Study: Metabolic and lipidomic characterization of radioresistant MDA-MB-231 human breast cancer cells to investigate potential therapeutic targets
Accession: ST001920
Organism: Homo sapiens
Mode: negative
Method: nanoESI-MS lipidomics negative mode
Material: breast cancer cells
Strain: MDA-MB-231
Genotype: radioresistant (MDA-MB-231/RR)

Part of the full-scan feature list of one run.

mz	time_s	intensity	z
1040.8	1	2.5e3	-
509.2	1	4.1e3	-
556.6	2	3.5e3	-
835.2	2	3.5e3	-
1038.1	2	2.7e3	-
889.8	2	2.7e3	-
592.2	2	4.0e3	-
864.4	2	2.7e3	-
722.4	3	3.0e3	-
589.6	3	3.4e3	-
630.0	3	2.7e3	-
535.8	3	5.7e3	-
537.8	3	4.2e3	-
721.5	3	2.8e3	-
558.6	3	6.4e3	-
790.3	3	4.9e3	-
640.9	3	3.2e3	-
746.5	3	2.9e3	-
719.5	3	2.8e3	1
1070.4	3	2.8e3	1
793.5	3	2.7e3	-
784.1	3	5.3e3	-
631.3	3	2.9e3	-
1063.1	3	2.7e3	-
1060.5	3	2.7e3	-
635.1	3	2.6e3	-
1084.9	3	2.6e3	-
1055.5	3	2.6e3	-
758.1	3	6.2e3	-
759.0	3	5.0e3	-
805.6	3	4.6e3	-
577.4	3	2.7e3	-
837.5	3	2.5e3	-
538.5	3	4.9e3	-
634.0	3	3.2e3	-
866.5	3	2.9e3	-
630.8	3	4.1e3	-
1066.6	3	4.0e3	1
763.0	3	2.8e3	-
595.2	4	4.3e3	-
747.9	4	3.1e3	-
593.4	4	3.1e3	-
1087.9	4	2.6e3	-
616.1	4	5.7e3	-
818.4	4	5.3e3	1
666.1	4	3.0e3	1
1042.3	4	2.8e3	1
508.4	4	2.7e3	-
718.8	4	3.0e3	-
533.1	4	2.8e3	-
693.5	4	2.8e3	-
716.5	4	2.7e3	-
512.1	4	2.7e3	-
618.3	4	2.5e3	-
750.6	4	4.1e3	1
579.2	4	3.6e3	-
884.5	4	2.7e3	-
1085.3	4	2.6e3	1
567.0	4	4.2e3	-
593.2	4	3.6e3	-
558.1	4	4.1e3	-
599.8	4	3.4e3	-
615.2	4	3.2e3	-
549.7	4	2.7e3	-
666.1	4	2.5e3	-
761.2	5	6.4e3	-
568.2	5	4.6e3	-
599.2	5	3.2e3	-
1090.1	5	2.6e3	-
622.4	5	2.5e3	-
509.0	5	4.6e3	-
534.3	5	4.0e3	-
1065.5	5	3.4e3	-
810.3	5	3.3e3	-
745.5	5	2.6e3	-
722.5	5	3.5e3	-
1062.7	5	3.1e3	-
844.4	5	2.9e3	-
578.1	5	5.9e3	-
887.6	5	5.6e3	-
538.7	5	5.0e3	-
783.6	5	3.5e3	-
605.8	5	3.5e3	-
1014.4	5	2.7e3	-
595.7	5	3.5e3	-
719.5	5	3.4e3	-
773.6	5	2.7e3	-
883.5	5	2.7e3	1
748.5	5	6.3e3	-
775.8	5	3.5e3	-
819.2	5	3.2e3	-
861.5	5	2.9e3	-
618.1	5	2.7e3	-
579.7	5	3.3e3	-
598.0	5	3.1e3	-
630.1	5	3.0e3	-
820.6	5	2.6e3	-
556.9	5	4.9e3	-
1040.4	5	3.5e3	-
791.4	5	2.6e3	-
718.5	6	6.1e3	-
748.7	6	4.6e3	-
559.5	6	4.5e3	-
721.6	6	4.1e3	-
809.4	6	3.3e3	-
1012.6	6	3.3e3	1
773.6	6	3.0e3	-
839.5	6	2.5e3	1
568.2	6	4.7e3	-
631.2	6	3.4e3	-
511.3	6	4.4e3	-
865.5	6	3.5e3	-
588.9	6	3.3e3	-
577.4	6	2.8e3	-
560.5	6	4.9e3	-
534.2	6	4.2e3	-
832.3	6	3.1e3	-
666.2	6	2.9e3	-
533.4	6	4.4e3	-
579.1	6	3.8e3	-
745.5	6	2.9e3	-
616.6	6	2.6e3	-
863.6	6	4.6e3	-
592.4	6	3.9e3	-
861.7	6	2.7e3	-
626.2	6	2.7e3	-
557.8	6	2.7e3	-
806.6	6	4.9e3	-
560.2	6	4.8e3	-
749.6	6	3.5e3	-
552.1	6	3.4e3	1
549.1	6	3.4e3	-
764.5	6	3.0e3	-
549.1	6	2.9e3	-
1058.5	6	2.7e3	-
1060.7	6	2.5e3	-
627.1	6	2.5e3	-
833.4	6	3.7e3	-
616.0	7	5.8e3	-
790.4	7	5.6e3	-
575.8	7	3.6e3	-
581.1	7	3.2e3	-
816.4	7	3.0e3	-
534.4	7	4.8e3	-
590.9	7	3.3e3	-
548.0	7	2.6e3	-
509.1	7	5.7e3	-
578.1	7	5.4e3	-
509.6	7	3.4e3	-
804.4	7	3.0e3	-
746.6	7	2.9e3	-
607.0	7	6.0e3	-
721.8	7	2.8e3	-
886.6	7	5.8e3	-
587.7	7	5.3e3	-
551.2	7	3.8e3	-
581.3	7	3.5e3	-
1042.3	7	2.6e3	-
549.6	7	2.5e3	-
808.6	7	5.8e3	-
590.1	7	5.5e3	-
792.4	8	3.6e3	1
592.1	8	5.4e3	-
775.5	8	4.2e3	-
615.1	8	4.0e3	-
580.8	8	3.8e3	-
774.4	8	3.8e3	-
818.7	8	3.4e3	1
1037.6	8	3.2e3	-
641.4	8	3.2e3	-
642.2	8	2.9e3	-
805.4	8	4.6e3	-
819.4	8	4.3e3	1
556.6	8	3.9e3	-
750.6	8	3.8e3	-
592.7	8	2.8e3	-
1088.0	8	2.8e3	-
805.1	8	2.8e3	-
666.2	8	2.8e3	-
1059.7	8	2.5e3	-
578.0	8	6.7e3	-
556.9	8	5.6e3	-
614.5	8	3.3e3	-
599.6	8	3.1e3	-
636.0	8	2.8e3	-
863.6	8	6.6e3	-
807.0	8	6.4e3	-
595.3	8	4.7e3	-
550.1	8	4.5e3	-
1062.8	8	2.8e3	-
1041.6	8	2.8e3	-
600.5	8	2.6e3	-
818.4	8	5.3e3	-
749.6	8	3.3e3	-
569.2	8	2.9e3	-
791.6	8	2.7e3	-
627.2	8	2.5e3	-
611.9	8	6.3e3	-
593.8	8	5.9e3	-
538.8	8	5.2e3	-
597.2	8	3.8e3	-
589.7	8	3.2e3	-
883.6	8	3.2e3	-
630.5	8	3.0e3	-
617.9	8	2.8e3	-
639.7	8	2.6e3	-
1069.3	8	2.6e3	-
830.7	8	2.5e3	-
718.6	8	6.7e3	1
606.6	8	6.3e3	-
577.7	8	4.7e3	-
510.7	8	2.9e3	-
773.7	8	2.5e3	-
835.5	9	4.8e3	-
613.9	9	4.6e3	-
579.9	9	4.0e3	-
551.5	9	2.8e3	-
784.9	9	5.7e3	-
560.5	9	4.4e3	-
612.7	9	4.4e3	-
639.0	9	2.8e3	-
636.6	9	2.7e3	-
552.1	9	4.2e3	1
766.6	9	3.6e3	-
1066.7	9	3.5e3	-
1040.5	9	3.4e3	1
831.1	9	2.8e3	-
1088.8	9	2.6e3	1
555.1	9	2.6e3	-
556.6	9	4.9e3	-
757.5	9	3.7e3	-
576.8	9	3.5e3	-
1065.8	9	2.9e3	-
539.1	9	5.9e3	-
557.8	9	4.7e3	-
551.0	9	4.1e3	-
758.9	9	3.7e3	-
1061.6	9	2.8e3	-
609.7	9	6.3e3	-
595.2	9	4.5e3	-
784.0	9	4.1e3	-
805.1	9	3.4e3	-
568.4	9	3.4e3	-
510.3	9	3.2e3	-
888.6	9	3.0e3	-
1036.7	9	2.8e3	-
834.3	10	4.2e3	-
774.6	10	3.5e3	-
776.5	10	3.0e3	-
642.0	10	3.0e3	-
1085.3	10	2.9e3	-
616.9	10	2.9e3	-
791.2	10	2.7e3	-
1040.5	10	3.8e3	-
1039.4	10	2.9e3	-
1014.6	10	2.6e3	-
1038.9	10	2.6e3	-
590.2	10	5.0e3	-
591.8	10	3.8e3	-
762.8	10	2.7e3	-
641.2	10	2.6e3	-
1087.7	10	2.5e3	-
582.3	10	6.3e3	-
612.3	10	5.4e3	-
600.0	10	4.5e3	-
579.5	10	3.2e3	-
553.1	10	2.6e3	-
836.4	10	4.7e3	-
556.7	10	4.5e3	-
617.0	10	3.5e3	-
835.2	10	3.4e3	-
1039.6	10	3.4e3	-
776.7	10	3.3e3	-
626.2	10	2.9e3	-
1088.5	10	2.9e3	1
865.5	10	2.7e3	-
746.8	10	2.5e3	-
718.6	10	5.5e3	-
509.0	10	4.8e3	-
757.8	10	4.4e3	-
637.0	10	2.8e3	-
811.5	10	2.7e3	-
716.5	10	2.6e3	-
750.5	10	4.5e3	1
632.3	10	4.4e3	-
630.1	10	3.9e3	-
722.5	10	3.6e3	-
666.2	10	3.5e3	-
591.3	10	3.1e3	-
1079.0	10	2.5e3	1
614.3	10	5.8e3	1
614.1	10	5.7e3	-
583.5	10	5.4e3	-
721.5	10	3.5e3	-
509.9	10	2.7e3	-
846.3	10	2.7e3	-
767.6	10	2.6e3	-
631.2	11	4.4e3	-
863.6	11	3.8e3	-
820.4	11	2.9e3	-
1085.5	11	2.5e3	-
759.4	11	5.8e3	-
577.3	11	3.7e3	-
775.6	11	3.4e3	-
634.4	11	3.2e3	-
746.5	11	3.2e3	-
883.6	11	3.1e3	-
639.6	11	2.9e3	-
844.4	11	2.8e3	-
764.5	11	2.7e3	-
626.6	11	2.5e3	-
609.8	11	5.8e3	-
613.0	11	5.6e3	-
835.6	11	4.7e3	1
719.6	11	4.2e3	-
626.0	11	2.7e3	1
1060.4	11	2.5e3	-
628.2	11	2.5e3	-
610.3	11	6.3e3	-
606.7	11	6.1e3	-
593.9	11	5.6e3	-
511.0	11	4.9e3	-
805.9	11	4.3e3	-
630.8	11	4.2e3	-
745.5	11	3.1e3	-
567.1	11	5.1e3	-
818.5	11	5.0e3	-
551.0	11	4.2e3	-
602.1	11	2.9e3	-
635.0	11	2.7e3	-
887.6	11	6.6e3	-
785.0	11	5.6e3	-
580.0	11	4.2e3	-
762.4	11	4.0e3	-
633.2	11	3.8e3	-
861.6	11	3.3e3	-
791.4	11	3.0e3	-
1086.7	11	2.5e3	-
809.8	11	4.1e3	-
846.6	11	2.8e3	-
1061.9	11	2.7e3	-
831.0	11	2.7e3	-
818.4	11	5.8e3	-
566.8	11	4.2e3	-
598.1	11	4.1e3	-
844.6	11	3.7e3	1
831.5	11	3.5e3	-
836.0	11	3.1e3	-
533.7	11	2.5e3	-
748.6	12	5.3e3	1
819.5	12	5.2e3	1
534.4	12	5.2e3	-
594.9	12	4.5e3	-
833.5	12	3.9e3	-
888.6	12	2.8e3	-
837.5	12	2.6e3	-
576.0	12	4.7e3	-
721.6	12	3.2e3	-
1063.6	12	3.1e3	-
605.8	12	3.1e3	-
836.0	12	2.6e3	-
509.0	12	5.9e3	-
805.3	12	3.9e3	-
790.7	12	3.5e3	1
1014.4	12	3.3e3	-
742.5	12	3.0e3	-
804.5	12	2.8e3	-
634.6	12	2.7e3	-
612.0	12	6.5e3	-
834.4	12	4.3e3	-
632.1	12	4.2e3	-
558.0	12	3.6e3	-
744.6	12	2.9e3	-
592.2	12	5.5e3	-
600.3	12	3.2e3	1
533.6	12	3.1e3	-
599.3	12	3.0e3	-
539.5	12	4.7e3	-
589.8	12	4.0e3	-
783.6	12	3.5e3	-
1065.0	12	3.4e3	-
1088.3	12	3.3e3	-
617.8	12	3.1e3	-
640.3	12	3.1e3	-
575.6	12	2.9e3	-
1012.7	12	2.8e3	-
616.0	12	5.9e3	-
886.7	12	5.4e3	-
749.5	12	3.2e3	-
590.1	13	4.9e3	-
1066.5	13	4.7e3	-
1040.3	13	3.2e3	1
591.8	13	3.1e3	-
744.6	13	3.0e3	-
863.9	13	2.8e3	-
611.5	13	5.8e3	-
759.3	13	5.6e3	-
595.2	13	5.2e3	-
596.3	13	4.8e3	-
633.0	13	4.5e3	-
